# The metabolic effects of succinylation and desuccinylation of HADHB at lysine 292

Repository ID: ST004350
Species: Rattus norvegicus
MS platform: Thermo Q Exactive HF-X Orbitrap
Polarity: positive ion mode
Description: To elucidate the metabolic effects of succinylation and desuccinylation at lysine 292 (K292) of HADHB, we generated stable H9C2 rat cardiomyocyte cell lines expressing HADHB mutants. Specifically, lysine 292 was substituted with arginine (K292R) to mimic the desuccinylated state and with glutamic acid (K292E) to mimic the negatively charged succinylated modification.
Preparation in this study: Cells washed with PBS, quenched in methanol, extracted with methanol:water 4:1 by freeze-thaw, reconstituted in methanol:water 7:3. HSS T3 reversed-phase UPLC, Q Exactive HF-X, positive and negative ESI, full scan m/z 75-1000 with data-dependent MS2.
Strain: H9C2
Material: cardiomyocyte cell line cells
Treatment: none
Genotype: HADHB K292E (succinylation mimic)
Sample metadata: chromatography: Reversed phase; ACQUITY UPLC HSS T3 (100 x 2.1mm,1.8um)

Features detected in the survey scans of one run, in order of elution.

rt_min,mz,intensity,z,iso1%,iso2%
0.92,188.176,2.8e6,-,-,-
0.92,345.859,1.9e6,-,-,-
0.92,279.947,1.5e6,-,-,-
0.92,156.150,1.5e6,-,-,-
0.92,458.943,1.3e6,-,-,-
0.92,364.917,1.2e6,-,-,-
0.92,469.101,1.1e6,-,-,-
0.93,201.089,2.9e6,-,-,-
0.93,504.822,2.8e6,-,-,-
0.93,317.115,2.1e6,-,-,-
0.93,374.037,1.4e6,-,-,-
0.93,220.067,1.2e6,-,-,-
0.94,284.971,1.0e7,-,-,-
0.94,466.920,7.7e6,-,-,-
0.94,164.008,7.1e6,-,-,-
0.94,162.050,7.0e6,-,-,-
0.94,328.954,5.7e6,-,-,-
0.94,189.135,5.3e6,-,-,-
0.94,160.181,4.2e6,-,-,-
0.94,526.875,4.2e6,-,-,-
0.94,180.147,3.3e6,-,-,-
0.94,302.115,3.1e6,-,-,-
0.94,150.014,2.9e6,-,-,-
0.94,541.122,2.4e6,-,-,-
0.94,138.074,1.7e6,-,-,-
0.94,352.984,1.7e6,-,-,-
0.94,185.960,1.4e6,-,-,-
0.94,165.089,9.6e5,-,-,-
0.96,89.507,1.0e7,-,-,-
0.96,94.046,9.7e6,-,-,-
0.96,277.062,8.5e6,-,-,-
0.96,176.040,8.2e6,-,-,-
0.96,104.071,8.0e6,-,-,-
0.96,280.093,7.9e6,-,-,-
0.96,156.077,5.5e6,-,-,-
0.96,98.097,4.7e6,-,-,-
0.96,307.652,4.6e6,-,-,-
0.96,198.085,4.6e6,-,-,-
0.96,115.123,4.4e6,-,-,-
0.96,110.522,3.6e6,-,-,-
0.96,161.129,3.6e6,-,-,-
0.96,263.147,3.2e6,-,-,-
0.96,170.092,3.2e6,-,-,-
0.96,85.085,3.0e6,-,-,-
0.96,300.645,3.0e6,-,-,-
0.96,299.044,2.5e6,-,-,-
0.96,222.029,2.1e6,-,-,-
0.96,152.032,1.7e6,-,-,-
0.96,309.204,1.7e6,-,-,-
0.96,614.301,1.6e6,-,-,-
0.96,229.941,1.3e6,-,-,-
0.96,171.100,1.3e6,-,-,-
0.96,422.105,1.2e6,-,-,-
0.96,142.047,1.0e6,-,-,-
0.97,93.602,1.0e7,-,-,-
0.97,85.089,9.7e6,-,-,-
0.97,76.040,8.4e6,-,-,-
0.97,176.103,8.1e6,-,-,-
0.97,106.050,6.8e6,-,-,-
0.97,308.090,6.5e6,-,-,-
0.97,258.111,6.2e6,-,-,-
0.97,133.074,5.8e6,-,-,-
0.97,110.027,4.7e6,-,-,-
0.97,403.029,4.6e6,-,-,-
0.97,289.944,3.3e6,-,-,-
0.97,172.957,3.2e6,-,-,-
0.97,127.123,2.2e6,-,-,-
0.97,460.987,2.0e6,-,-,-
0.97,283.988,1.4e6,-,-,-
0.97,82.066,1.1e6,-,-,-
0.98,75.045,9.7e6,-,-,-
0.98,144.048,8.7e6,-,-,-
0.98,170.042,6.2e6,-,-,-
0.98,333.964,3.9e6,-,-,-
0.98,311.983,3.8e6,-,-,-
0.98,225.206,2.3e6,-,-,-
0.98,453.924,1.8e6,-,-,-
0.98,290.001,1.4e6,-,-,-
0.98,431.941,1.2e6,-,-,-
0.99,344.844,1.8e6,-,-,-
0.99,438.780,1.4e6,-,-,-
0.99,98.061,1.0e6,-,-,-
0.99,460.763,9.8e5,-,-,-
0.99,416.779,9.6e5,-,-,-
0.99,249.156,9.3e5,-,-,-
0.99,354.780,9.0e5,-,-,-
1.01,320.866,7.2e6,-,-,-
1.01,131.011,6.5e6,-,-,-
1.01,240.926,6.0e6,-,-,-
1.01,342.848,5.5e6,-,-,-
1.01,404.848,4.2e6,-,-,-
1.01,322.861,2.5e6,-,-,-
1.01,100.989,2.5e6,-,-,-
1.01,336.839,1.8e6,-,-,-
1.01,128.071,1.7e6,-,-,-
1.01,378.825,1.7e6,-,-,-
1.01,436.783,1.6e6,-,-,-
1.01,204.087,1.3e6,-,-,-
1.01,244.896,1.1e6,-,-,-
1.01,306.871,1.1e6,-,-,-
1.01,167.093,1.0e6,-,-,-
1.01,115.087,1.0e6,-,-,-
1.01,256.899,9.9e5,-,-,-
1.01,320.818,9.2e5,-,-,-
1.01,374.734,8.9e5,-,-,-
1.02,113.000,3.5e6,-,-,-
1.02,116.995,2.2e6,-,-,-
1.02,358.821,1.5e6,-,-,-
1.02,126.055,1.4e6,-,-,-
1.02,440.825,9.8e5,-,-,-
1.03,75.064,8.2e6,1,12,-
1.03,102.092,4.5e6,-,-,-
1.03,144.066,1.6e6,-,-,-
1.04,195.065,5.4e6,-,-,-
1.04,199.169,3.5e6,-,-,-
1.04,137.132,3.2e6,-,-,-
1.04,129.128,2.2e6,-,-,-
1.04,164.137,2.1e6,-,-,-
1.04,331.002,1.7e6,-,-,-
1.04,152.016,1.5e6,-,-,-
1.04,217.180,1.0e6,-,-,-
1.04,256.264,9.0e5,-,-,-
1.06,183.081,9.6e6,-,-,-
1.06,136.022,6.9e6,1,10,-
1.06,445.121,5.4e6,-,-,-
1.06,97.065,4.0e6,-,-,-
1.06,143.107,3.9e6,-,-,-
1.06,151.112,3.2e6,-,-,-
1.06,129.091,3.1e6,-,-,-
1.06,447.119,1.7e6,-,-,-
1.06,171.138,1.4e6,-,-,-
1.06,121.101,1.3e6,-,-,-
1.06,593.158,1.1e6,-,-,-
1.06,205.086,1.1e6,-,-,-
1.06,226.097,9.4e5,-,-,-
1.06,536.165,9.3e5,-,-,-
1.07,115.076,5.9e6,-,-,-
1.07,139.112,4.5e6,-,-,-
1.07,335.278,2.8e6,-,-,-
1.07,519.137,2.7e6,-,-,-
1.07,291.252,2.4e6,-,-,-
1.07,129.103,2.0e6,-,-,-
1.07,520.141,1.6e6,-,-,-
1.07,167.107,1.2e6,-,-,-
1.07,122.060,1.1e6,-,-,-
1.07,192.160,1.1e6,-,-,-
1.07,151.097,1.0e6,-,-,-
1.07,149.096,1.0e6,-,-,-
1.07,338.342,9.8e5,-,-,-
1.07,282.119,9.3e5,-,-,-
1.08,94.066,1.0e7,1,7,-
1.08,130.086,8.8e6,-,-,-
1.08,127.039,6.8e6,-,-,-
1.08,153.127,5.0e6,-,-,-
1.08,224.128,4.3e6,-,-,-
1.08,184.059,3.8e6,-,-,-
1.08,81.070,3.4e6,-,-,-
1.08,223.064,3.3e6,-,-,-
1.08,125.096,2.4e6,-,-,-
1.08,169.122,2.3e6,-,-,-
1.08,181.049,1.9e6,-,-,-
1.08,85.065,1.8e6,-,-,-
1.08,140.069,1.8e6,-,-,-
1.08,206.040,1.6e6,-,-,-
1.08,115.039,1.6e6,-,-,-
1.08,135.080,1.5e6,-,-,-
1.08,194.022,1.4e6,-,-,-
1.08,145.122,1.4e6,-,-,-
1.08,111.092,1.3e6,-,-,-
1.08,135.117,1.3e6,-,-,-
1.08,111.044,1.2e6,-,-,-
1.08,255.000,1.1e6,-,-,-
1.08,96.045,1.1e6,-,-,-
1.08,137.096,1.0e6,-,-,-
1.08,83.086,1.0e6,-,-,-
1.08,198.097,9.7e5,-,-,-
1.08,187.065,9.0e5,-,-,-
1.09,147.113,5.4e6,-,-,-
1.09,108.081,4.8e6,-,-,-
1.09,197.041,4.7e6,-,-,-
1.09,88.040,3.8e6,-,-,-
1.09,95.086,3.8e6,-,-,-
1.09,117.102,3.3e6,-,-,-
1.09,113.060,3.2e6,-,-,-
1.09,355.070,3.1e6,1,26,-
1.09,128.143,2.8e6,-,-,-
1.09,157.122,1.7e6,-,-,-
1.09,83.050,1.6e6,-,-,-
1.09,161.080,1.4e6,-,-,-
1.09,97.029,1.2e6,-,-,-
1.09,215.164,1.2e6,-,-,-
1.09,123.081,1.1e6,-,-,-
1.09,247.093,9.1e5,-,-,-
1.11,101.060,6.5e6,-,-,-
1.11,278.881,4.7e6,-,-,-
1.11,79.022,4.2e6,-,-,-
1.11,99.081,3.1e6,-,-,-
1.11,99.044,3.1e6,-,-,-
1.11,371.101,3.0e6,-,-,-
1.11,317.000,2.2e6,-,-,-
1.11,123.117,1.5e6,-,-,-
1.11,524.807,1.3e6,-,-,-
1.11,374.958,1.2e6,-,-,-
1.12,145.050,6.4e6,-,-,-
1.12,109.102,4.6e6,-,-,-
1.12,172.040,4.3e6,-,-,-
1.12,93.070,1.8e6,-,-,-
1.13,122.071,9.0e6,-,-,-
1.13,352.055,6.9e6,-,-,-
1.13,152.070,4.8e6,-,-,-
1.13,241.023,4.5e6,-,-,-
1.13,176.788,4.4e6,-,-,-
1.13,85.029,3.6e6,-,-,-
1.13,446.120,3.1e6,-,-,-
1.13,125.021,2.5e6,-,-,-
1.13,89.060,2.2e6,-,-,-
1.14,104.053,1.0e7,-,-,-
1.14,370.052,8.9e6,-,-,-
1.14,366.721,8.5e6,-,-,-
1.14,635.142,8.3e6,-,-,-
1.14,686.096,7.9e6,-,-,-
1.14,113.035,7.7e6,-,-,-
1.14,293.693,7.4e6,2,32,-
1.14,215.016,6.2e6,-,-,-
1.14,168.066,6.2e6,-,-,-
1.14,90.046,5.5e6,-,-,-
1.14,179.048,4.9e6,-,-,-
1.14,231.084,4.3e6,-,-,-
1.14,112.051,3.9e6,-,-,-
1.14,152.031,3.7e6,-,-,-
1.14,223.034,3.6e6,-,-,-
1.14,472.002,3.6e6,-,-,-
1.14,109.065,3.2e6,-,-,-
1.16,244.816,9.4e6,-,-,-
1.16,196.131,9.1e6,3,62,-
1.16,121.065,7.6e6,-,-,-
1.16,208.064,5.6e6,-,-,-
1.16,137.059,5.2e6,-,-,-
1.16,181.460,4.6e6,-,-,-
1.16,233.149,4.3e6,-,-,-
1.16,87.094,4.1e6,-,-,-
1.16,426.992,3.4e6,-,-,-
1.17,113.040,9.2e6,-,-,-
1.17,75.045,8.0e6,-,-,-
1.17,118.065,7.3e6,-,-,-
1.17,166.066,4.4e6,-,-,-
1.18,93.145,7.5e6,-,-,-
1.18,193.068,4.4e6,-,-,-
1.18,239.161,3.9e6,-,-,-
1.18,385.128,3.2e6,-,-,-
1.18,144.066,3.0e6,-,-,-
1.18,294.227,2.8e6,-,-,-
1.19,278.161,5.4e6,-,-,-
1.19,191.110,4.6e6,-,-,-
1.19,301.271,2.9e6,-,-,-
1.21,161.128,1.1e7,-,-,-
1.21,92.135,1.0e7,-,-,-
1.21,154.084,8.4e6,-,-,-
1.21,140.143,8.3e6,-,-,-
1.21,164.930,4.7e6,-,-,-
1.21,382.866,4.2e6,-,-,-
1.21,180.172,2.2e6,-,-,-
1.22,245.150,3.3e6,-,-,-
1.22,240.926,2.9e6,-,-,-
1.22,104.071,2.1e6,-,-,-
1.22,294.155,1.9e6,-,-,-
1.23,137.046,5.7e6,-,-,-
1.23,142.026,4.1e6,-,-,-
1.23,176.066,3.8e6,-,-,-
1.23,183.110,3.5e6,-,-,-
1.23,291.907,2.0e6,-,-,-
1.24,96.042,2.8e6,-,-,-
1.24,108.045,1.4e6,-,-,-
1.26,291.252,3.0e6,-,-,-
1.26,85.029,1.8e6,-,-,-
1.26,332.934,1.5e6,-,-,-
1.26,520.140,1.2e6,-,-,-
1.27,217.047,3.6e6,-,-,-
1.27,302.144,1.7e6,-,-,-
1.27,241.023,1.5e6,-,-,-
1.27,125.021,1.4e6,-,-,-
1.27,195.100,9.0e5,-,-,-
1.28,348.069,1.1e7,-,-,-
1.28,613.159,1.1e7,1,27,-
1.28,172.956,3.0e6,-,-,-
1.28,229.099,2.8e6,-,-,-
1.28,127.112,2.0e6,-,-,-
1.28,308.583,1.7e6,-,-,-
1.28,350.987,1.3e6,-,-,-
1.28,168.065,1.3e6,-,-,-
1.28,217.180,1.1e6,-,-,-
1.28,205.438,1.0e6,-,-,-
1.28,171.101,1.0e6,-,-,-
1.29,339.194,9.7e6,3,54,-
1.29,444.032,1.9e6,-,-,-
1.29,142.123,1.1e6,-,-,-
1.29,234.134,9.8e5,-,-,-
1.29,200.766,9.6e5,-,-,-
1.31,123.045,1.1e7,-,-,-
1.31,208.120,5.6e6,3,33,-
1.31,283.164,5.5e6,2,52,-
1.31,119.049,4.5e6,-,-,-
1.31,318.150,4.4e6,-,-,-
1.31,189.112,4.2e6,-,-,-
1.31,147.044,4.0e6,-,-,-
1.31,126.022,3.4e6,-,-,-
1.31,203.139,2.7e6,-,-,-
1.31,311.674,2.6e6,-,-,-
1.31,196.961,2.1e6,-,-,-
1.31,193.108,1.9e6,-,-,-
1.31,266.793,1.7e6,-,-,-
1.31,116.995,1.4e6,-,-,-
1.31,304.680,1.0e6,-,-,-
1.31,425.712,8.9e5,-,-,-
1.32,299.511,5.7e6,3,40,-
1.32,132.093,4.7e6,-,-,-
1.32,179.128,3.0e6,-,-,-
1.32,186.118,2.8e6,-,-,-
1.32,364.117,2.4e6,-,-,-
1.32,415.163,2.2e6,-,-,-
1.32,129.091,2.1e6,-,-,-
1.32,362.086,1.9e6,-,-,-
1.32,237.146,1.7e6,-,-,-
1.32,307.123,1.7e6,-,-,-
1.32,265.669,1.6e6,-,-,-
1.32,139.129,1.2e6,-,-,-
1.32,115.095,1.2e6,-,-,-
1.32,98.061,1.2e6,-,-,-
1.32,106.065,1.1e6,-,-,-
1.33,152.056,1.1e7,-,-,-
1.33,323.070,8.3e6,2,39,-
1.33,220.118,6.7e6,-,-,-
1.33,248.032,5.7e6,-,-,-
1.33,198.004,3.1e6,-,-,-
1.33,110.060,2.7e6,-,-,-
1.33,238.148,2.5e6,-,-,-
1.33,275.832,1.9e6,-,-,-
1.33,166.073,1.9e6,-,-,-
1.33,137.071,1.8e6,-,-,-
1.33,645.129,1.6e6,-,-,-
1.33,132.121,1.4e6,-,-,-
1.33,112.051,1.3e6,-,-,-
1.33,266.148,1.2e6,-,-,-
1.33,256.264,1.1e6,-,-,-
1.33,229.907,1.1e6,-,-,-
1.33,236.150,1.0e6,-,-,-
1.33,107.050,1.0e6,-,-,-
1.33,105.034,9.4e5,-,-,-
1.34,242.100,2.4e6,-,-,-
1.34,313.235,2.1e6,-,-,-
1.34,157.122,1.6e6,-,-,-
1.34,126.055,1.5e6,-,-,-
1.34,236.957,1.3e6,-,-,-
1.34,138.055,1.2e6,-,-,-
1.34,150.077,1.1e6,-,-,-
1.34,102.059,1.1e6,-,-,-
1.34,228.129,9.4e5,-,-,-
1.36,271.092,9.3e6,-,-,-
1.36,288.679,9.0e6,2,40,-
1.36,208.112,5.7e6,-,-,-
1.36,250.153,3.1e6,-,-,-
1.36,260.169,2.5e6,-,-,-
1.36,314.092,1.7e6,-,-,-
1.36,217.156,1.6e6,-,-,-
1.36,214.025,1.5e6,-,-,-
1.36,213.983,1.4e6,-,-,-
1.36,225.117,1.4e6,-,-,-
1.36,262.164,1.3e6,-,-,-
1.36,96.045,1.2e6,-,-,-
1.36,198.097,1.2e6,-,-,-
1.36,135.117,1.1e6,-,-,-
1.36,293.075,9.8e5,-,-,-
1.36,248.106,9.2e5,-,-,-
1.36,185.154,9.1e5,-,-,-
1.37,221.092,8.7e6,1,14,-
1.37,452.252,5.5e6,1,28,-
1.37,381.214,4.0e6,-,-,-
1.37,405.010,1.9e6,-,-,-
1.37,183.610,1.6e6,-,-,-
1.37,121.101,1.1e6,-,-,-
1.37,175.087,1.1e6,-,-,-
1.37,294.180,1.0e6,-,-,-
1.37,237.978,9.3e5,-,-,-
1.38,189.124,1.1e7,-,-,-
1.38,237.638,6.2e6,-,-,-
1.38,219.134,4.6e6,-,-,-
1.38,131.118,3.1e6,-,-,-
1.38,203.082,3.1e6,-,-,-
1.38,223.064,2.3e6,-,-,-
1.38,113.060,2.3e6,-,-,-
1.38,610.187,1.7e6,-,-,-
1.38,239.090,1.5e6,-,-,-
1.38,139.076,1.4e6,-,-,-
1.38,137.610,1.3e6,-,-,-
1.38,340.063,1.1e6,-,-,-
1.38,112.896,9.5e5,-,-,-
1.39,153.041,3.6e6,-,-,-
1.39,201.639,2.7e6,-,-,-
1.39,251.150,1.9e6,-,-,-
1.39,307.064,1.2e6,-,-,-
